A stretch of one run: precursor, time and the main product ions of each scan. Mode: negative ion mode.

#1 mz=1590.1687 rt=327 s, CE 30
281.2471:100 304.2630:43 770.5693:20 710.6791:16 255.2339:14 1490.4237:12 1419.8319:12 181.8539:12 411.6794:10 73.7880:10

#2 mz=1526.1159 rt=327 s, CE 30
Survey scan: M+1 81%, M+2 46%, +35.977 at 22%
304.2536:100 331.2639:91 766.5267:31 255.2324:30 712.3994:27 434.4347:23 263.2839:22 281.2460:22 697.4273:21 941.4536:20 145.8924:20 200.4897:20 115.5709:19 233.3138:19 91.5200:19 155.7186:19 82.7523:18 469.7356:18 108.6684:17

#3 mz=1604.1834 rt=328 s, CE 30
281.2487:100 255.2326:24 770.5732:22 744.5529:20 304.2572:10 331.2664:9 713.3967:4 601.1964:3 168.0432:2 286.6391:2

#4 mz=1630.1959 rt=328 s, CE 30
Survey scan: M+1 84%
281.2487:100 770.5726:39 304.2409:11 255.2346:6 283.2632:2 168.0429:2 281.2842:2 70.0631:2 136.3376:2 90.6169:2 710.8120:2

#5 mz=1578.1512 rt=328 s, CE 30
331.2643:100 281.2483:82 792.5579:69 304.2325:13 255.2346:10 744.5558:6 140.0104:4 130.1056:4 76.9949:4 735.2586:4 98.9065:4 983.3710:4 185.0394:3 85.7591:3 1193.2949:3 129.4717:3 193.3330:3

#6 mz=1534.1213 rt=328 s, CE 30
748.5295:100 329.2489:97 304.2532:74 713.1641:21 285.2576:19 574.5898:17 436.2774:16 565.8165:15 1076.1099:14 202.9507:14 826.7414:13 157.4185:13 128.6386:12 87.7441:12

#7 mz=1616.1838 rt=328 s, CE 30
281.2484:100 770.5661:36 304.2315:15 710.5455:10 398.1743:7 76.2724:6

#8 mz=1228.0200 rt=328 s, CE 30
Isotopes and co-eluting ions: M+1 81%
255.2328:100 690.5101:34 304.2525:15 555.2078:4 319.2248:4 339.6605:3

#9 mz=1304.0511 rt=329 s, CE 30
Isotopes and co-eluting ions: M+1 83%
305.2484:100 766.5367:83 281.2494:53 331.2647:17 304.2649:15 710.7160:14 265.1707:8 790.1513:7

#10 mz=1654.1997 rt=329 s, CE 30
281.2487:100 303.2337:50 770.5703:33 794.5677:32 283.2636:30 304.2649:14 304.2256:10 1126.6016:6 365.1913:6 254.1280:5 330.7003:5 71.6568:5

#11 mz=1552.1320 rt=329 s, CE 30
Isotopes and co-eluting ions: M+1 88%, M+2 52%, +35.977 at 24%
331.2635:100 305.2500:81 304.2428:64 281.2485:57 792.5577:55 766.5403:55 710.6575:16 81.9793:15 871.7051:14 1207.6351:14 796.2162:14 1431.9606:14 386.5431:14 167.4733:13 89.5643:13

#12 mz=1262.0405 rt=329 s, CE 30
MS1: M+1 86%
305.2492:100 724.5315:52 304.2542:17 577.8329:8 158.1012:7 356.1175:6 285.1444:6

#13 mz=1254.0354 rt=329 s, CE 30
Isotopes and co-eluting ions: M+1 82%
281.2489:100 255.2330:98 716.5249:51 304.2425:24 710.5912:6 220.7964:6 140.0109:6 103.9341:5 309.8400:5 235.1465:5 490.7709:5 329.0539:5 382.6788:5 362.0886:4

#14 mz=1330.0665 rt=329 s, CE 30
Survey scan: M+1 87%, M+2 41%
331.2645:100 792.5564:60 281.2484:50 478.2944:6 78.9579:5 140.0110:5 304.2289:3 331.2185:2 710.6602:2

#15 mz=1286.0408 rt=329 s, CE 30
748.5302:100 329.2489:91 436.2827:22 285.2585:19 303.2326:7 78.9578:7 196.0375:4 304.2641:4 418.2732:4 304.2251:4 140.0108:3 329.2939:3 710.5784:3 184.2298:2 1190.8589:2

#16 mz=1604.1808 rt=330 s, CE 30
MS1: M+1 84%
281.2481:100 304.2514:41 770.5684:35 744.5466:33 255.2324:28 331.2628:11 712.9340:9 395.5399:9 281.2766:8 101.7502:7 117.6562:7 97.9858:7 246.4163:7 636.4832:7

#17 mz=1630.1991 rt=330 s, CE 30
281.2484:100 770.5716:43 304.2466:13 712.1698:3 81.6418:3 1547.0714:3 1555.0867:2 296.4332:2 1102.7528:2 226.4196:2 84.3590:2 71.6644:2 110.9955:2

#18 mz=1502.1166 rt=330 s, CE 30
281.2489:100 255.2333:77 716.5255:44 304.2342:23 406.8552:6 537.3773:6 138.6345:5 96.0279:5

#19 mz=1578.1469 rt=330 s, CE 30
331.2646:100 792.5576:69 281.2483:62 304.2442:20 234.8853:5 199.9510:5 1081.2413:5 464.5507:4 636.3799:4 204.7522:4 1045.0431:4 168.4748:4 406.1482:4 73.3334:4

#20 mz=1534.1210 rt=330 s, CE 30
748.5240:100 329.2483:98 304.2639:40 304.2238:23 285.2625:19 712.3188:18 436.2845:13 100.3871:13 763.1956:11 74.1252:11 243.1032:11 74.4441:11

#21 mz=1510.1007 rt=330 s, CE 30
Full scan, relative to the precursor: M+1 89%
305.2477:100 281.2490:83 304.2545:63 331.2634:58 255.2327:26 724.5334:23 792.5566:23 710.7127:22 1161.2582:15 222.9342:14 117.9468:13 170.9580:13 73.3677:12 74.1199:12 85.4589:11 85.6586:11

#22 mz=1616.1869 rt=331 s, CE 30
281.2484:100 304.2425:60 770.5725:15 282.2517:12 105.6369:11 571.9741:11 83.9140:11 154.5604:10 912.4617:10 515.7664:10 272.7526:10 95.1737:9

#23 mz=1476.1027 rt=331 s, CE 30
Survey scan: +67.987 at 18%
255.2329:100 281.2488:92 716.5239:44 304.2652:17 711.6356:13 304.2236:12 391.3920:7 145.8416:6 259.8138:6

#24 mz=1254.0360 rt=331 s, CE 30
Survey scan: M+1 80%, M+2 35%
281.2488:100 716.5247:86 255.2331:85 304.2473:8 452.2772:4 140.0107:3 255.2103:2

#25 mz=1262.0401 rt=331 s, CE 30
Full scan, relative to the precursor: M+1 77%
305.2493:100 724.5270:68 304.2348:55 710.6365:20 572.2599:17 85.9731:13 76.9013:12 121.9581:12

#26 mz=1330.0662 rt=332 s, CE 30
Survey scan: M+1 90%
331.2634:100 304.2256:93 710.7079:63 347.2775:61 388.2314:57 1172.0797:56 128.9956:55 683.7007:54

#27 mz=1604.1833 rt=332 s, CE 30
281.2488:100 255.2325:60 744.5550:38 304.2230:35 304.2637:33 770.5850:26 253.2168:23 473.5806:18 221.5677:18 267.9923:18 1005.9139:17 601.3569:17 405.5941:16 305.1507:15 93.0418:15 142.0615:15 217.8674:15 128.0252:15 71.1061:13

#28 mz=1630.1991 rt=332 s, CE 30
770.5681:100 281.2498:84 304.2634:77 279.2323:30 312.0181:20 683.6403:20 1141.6862:19 307.2658:19 132.1585:18 340.4285:18 503.4742:18 175.9866:18 143.9807:17 84.6120:16

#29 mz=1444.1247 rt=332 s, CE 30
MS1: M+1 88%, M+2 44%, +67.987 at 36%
281.2487:100 255.2321:83 716.5181:55 304.2567:32 670.7330:8 98.8968:7 710.6763:7 95.9419:6 123.8367:6

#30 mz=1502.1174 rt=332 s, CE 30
281.2486:100 255.2330:76 716.5231:52 304.2294:4 304.2666:4 712.0239:4 196.0390:3 452.2827:3 478.2934:2 384.0132:2 790.3148:2

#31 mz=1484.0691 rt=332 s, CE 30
303.2335:100 281.2482:95 255.2331:72 283.2638:56 766.5396:51 304.2535:50 716.5233:47 712.5612:14 305.2481:11 619.4865:10 356.0037:10 632.2621:9 148.0032:9 196.0389:9 110.0400:9 94.0541:9 200.0642:8

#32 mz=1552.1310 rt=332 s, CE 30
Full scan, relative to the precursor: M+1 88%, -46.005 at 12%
303.2314:100 766.5416:73 283.2650:66 304.2432:59 1348.1888:14 162.5875:13 129.8540:12 1066.5148:12 91.6967:11

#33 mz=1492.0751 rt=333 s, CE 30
304.2561:100 281.2490:49 255.2325:27 497.6691:24 152.0338:24 303.2350:23

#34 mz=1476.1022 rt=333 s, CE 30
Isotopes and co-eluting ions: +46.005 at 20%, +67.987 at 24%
281.2482:100 255.2322:73 304.2407:57 716.5209:44 180.8791:11 531.7476:11 143.0602:11 712.0558:11 618.2787:11 170.9692:10 373.7017:10 374.6506:10 292.8605:10 301.6743:10 465.1864:9 1193.5598:9 332.8470:9 215.9666:9 357.1724:9 329.7453:8

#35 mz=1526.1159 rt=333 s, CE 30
304.2463:100 303.2344:91 283.2636:88 766.5402:48 710.7500:29 459.9807:23 698.7817:22 88.3592:21 391.2876:21 103.0990:19

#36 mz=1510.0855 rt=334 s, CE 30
281.2494:100 303.2337:45 766.5356:22 742.5412:22 304.2626:20 283.2646:10 255.2320:10 712.0035:8 712.1429:7 168.2763:6 73.3348:6 140.0099:5 106.4942:5 98.4481:5

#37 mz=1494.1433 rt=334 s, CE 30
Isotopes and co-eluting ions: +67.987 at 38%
283.2633:100 303.2331:95 304.2499:88 766.5363:30 1105.5945:23 710.6552:21 1057.5255:20 106.0493:17 307.8974:16

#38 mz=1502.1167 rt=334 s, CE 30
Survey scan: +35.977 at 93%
281.2482:100 255.2328:35 716.5260:32 304.2290:23 304.2695:16 712.1424:9 150.4852:9 919.0345:9 179.1895:8 279.4666:8 162.5400:8 248.6832:7 157.8664:7

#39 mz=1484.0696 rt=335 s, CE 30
303.2328:100 281.2485:85 766.5413:70 716.5229:53 283.2644:53 255.2343:46 304.2568:33 712.6027:9 480.3093:8 140.0104:8 1452.6614:7 629.7562:6 305.7009:6 356.7400:6 247.8600:5

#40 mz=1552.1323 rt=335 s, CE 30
303.2332:100 283.2642:66 767.5428:41 766.5430:41 304.2326:35 284.2677:13 304.2694:7 712.6566:7 196.0372:6 78.9576:5 480.3098:5 259.2435:5 953.0190:5 140.0099:4 1169.7927:4 573.7983:4 868.9783:4 221.7308:4 226.1600:4 899.6058:4 397.0226:4 74.3260:4

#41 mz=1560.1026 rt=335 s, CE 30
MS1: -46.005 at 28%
283.2648:100 303.2334:97 304.2456:85 766.5386:20 847.7963:20 710.7106:19 331.2620:16 1507.8740:16 125.6148:15 102.9674:15

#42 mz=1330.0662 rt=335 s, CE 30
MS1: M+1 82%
303.2332:100 304.2376:79 766.5460:57 283.2645:22 776.9210:18 377.3082:16 216.2767:16 319.7760:15 155.1942:15

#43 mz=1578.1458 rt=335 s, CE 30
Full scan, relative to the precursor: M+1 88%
303.2331:100 766.5413:71 283.2635:70 304.2568:66 1030.9594:21 710.7102:20 75.8438:19 289.9227:17 77.2024:16 71.1205:15 217.4533:15 164.3581:14

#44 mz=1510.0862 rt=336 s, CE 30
281.2485:100 303.2330:53 766.5406:49 742.5399:41 283.2643:29 304.2505:6 78.9578:5 480.3126:5 140.0110:4 196.0380:2 259.2435:2

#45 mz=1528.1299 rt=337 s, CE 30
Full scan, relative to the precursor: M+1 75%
281.2480:100 304.2575:31 304.2169:14 712.2669:11 257.2645:8 201.2674:7 203.9272:7 79.2334:6

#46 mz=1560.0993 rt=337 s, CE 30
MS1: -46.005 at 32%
303.2351:100 304.2404:83 283.2638:74 712.6285:24 792.5628:24 273.5061:16 451.3553:15 273.9615:15 195.1719:15 132.5206:14 419.4363:14 102.5156:13 161.9459:13 84.0002:13 255.8843:13 70.8125:12 94.6327:12

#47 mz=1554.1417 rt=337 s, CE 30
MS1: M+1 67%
281.2482:100 304.2510:29 742.5361:27 303.2316:13 283.2637:7 140.0105:7 297.9372:7 71.7020:6 159.2893:6 128.4750:6 242.4850:6 115.9724:5

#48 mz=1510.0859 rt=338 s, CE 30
281.2487:100 303.2329:49 766.5395:35 283.2642:32 742.5386:31 304.2334:6 140.0113:5 480.3103:3 196.0376:3 78.9576:3

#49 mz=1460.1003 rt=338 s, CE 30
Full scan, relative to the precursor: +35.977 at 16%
281.2484:100 304.2538:21 742.5356:18 253.2172:5 255.2315:4 712.7877:4 900.8593:4 969.0679:3 330.7195:3 126.0572:3 84.9414:3

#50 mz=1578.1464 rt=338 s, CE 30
303.2329:100 283.2646:54 304.2275:32 766.5387:24 710.7443:23 963.7990:19 330.8370:19 1033.8929:18 366.9522:16 78.4599:15 650.3576:15 91.9257:14 116.6838:14 98.9756:14

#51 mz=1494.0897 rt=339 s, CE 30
281.2485:100 331.2641:58 742.5389:29 750.5410:27 304.2299:24 712.2043:7 441.9667:6 881.2308:6 239.0192:5 298.8995:5 267.7392:5 911.0178:5 91.0460:5 505.9613:5

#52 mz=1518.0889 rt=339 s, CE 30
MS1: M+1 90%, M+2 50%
331.2637:100 304.2633:54 303.2332:39 766.5342:38 283.2636:37 750.5417:30 304.2271:27 786.2320:24 152.7132:21 552.2410:19 537.4188:19 1012.0963:18

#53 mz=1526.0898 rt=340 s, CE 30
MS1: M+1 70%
331.2636:100 304.2601:48 711.9119:21 774.5448:19 146.9484:14 298.7912:14 103.0877:13 220.8965:13 126.9665:12 168.9287:11

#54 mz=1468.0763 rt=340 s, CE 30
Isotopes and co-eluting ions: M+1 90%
331.2637:100 304.2662:51 253.2172:49 750.5518:29 710.7230:20 173.8058:17 425.7032:16 864.5960:13 88.9471:13 616.9269:12

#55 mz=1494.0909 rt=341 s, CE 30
331.2646:100 750.5457:56 279.2331:44 281.2490:26 742.5443:23 283.2637:16 304.2530:14 436.2814:13 78.9580:5 140.0112:5 712.2592:4 196.0373:3 309.8049:3 443.9513:2 645.6517:2 728.9208:2 451.9982:2 337.1331:2 468.2626:2

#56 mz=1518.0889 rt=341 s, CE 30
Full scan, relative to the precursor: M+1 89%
331.2653:100 303.2347:57 304.2588:47 283.2650:25 750.5331:25 766.5337:24 710.8143:24 99.3476:16 120.5846:16 599.1544:16 823.4347:15 635.6559:15 73.7595:14 737.1035:13 114.4178:12

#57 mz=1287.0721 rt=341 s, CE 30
331.2639:100 750.5460:59 304.2555:16 436.2847:15 711.8818:6 170.1693:4 418.2760:4 76.0398:4 714.0812:4 852.3887:3 203.9953:3

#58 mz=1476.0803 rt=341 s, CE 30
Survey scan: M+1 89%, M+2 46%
305.2489:100 331.2635:92 304.2330:43 724.5293:12 710.6887:10 218.1861:9 82.9538:9 176.0610:8

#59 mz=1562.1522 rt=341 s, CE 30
331.2644:100 304.2406:37 750.5495:36 711.9976:10 496.8527:7 270.6424:7 1182.5304:6 118.1212:6 378.4222:6

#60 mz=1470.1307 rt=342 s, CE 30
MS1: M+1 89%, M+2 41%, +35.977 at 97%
331.2641:100 750.5459:56 304.2327:12 73.0507:6 207.1759:6 90.8879:5 125.1039:5

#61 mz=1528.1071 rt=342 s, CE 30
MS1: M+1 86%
331.2646:100 750.5420:29 304.2567:19 776.5611:18 78.9578:6 539.2290:5 1369.1965:4 196.0370:4 77.1733:4 167.4579:4 484.2409:4 129.0788:4

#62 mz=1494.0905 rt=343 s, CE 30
331.2644:100 750.5437:74 279.2328:52 742.5477:37 304.2480:33 281.2489:30 283.2640:10 418.2753:7 436.2834:6 139.9251:5 85.1057:4

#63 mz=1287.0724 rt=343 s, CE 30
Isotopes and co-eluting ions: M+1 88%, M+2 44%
331.2641:100 750.5463:34 304.2297:16 436.2846:8 712.2382:6 360.2947:4 573.5082:4 136.8189:3

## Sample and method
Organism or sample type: Homo sapiens
Instrument: Thermo Q Exactive HF hybrid Orbitrap
Mass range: highmz
Genotype: HADHA mutant
Material: iPSC-derived cardiomyocytes
Treatment: fatty acid supplementation
Time: 12 days
Method: reversed phase C18, negative mode
Data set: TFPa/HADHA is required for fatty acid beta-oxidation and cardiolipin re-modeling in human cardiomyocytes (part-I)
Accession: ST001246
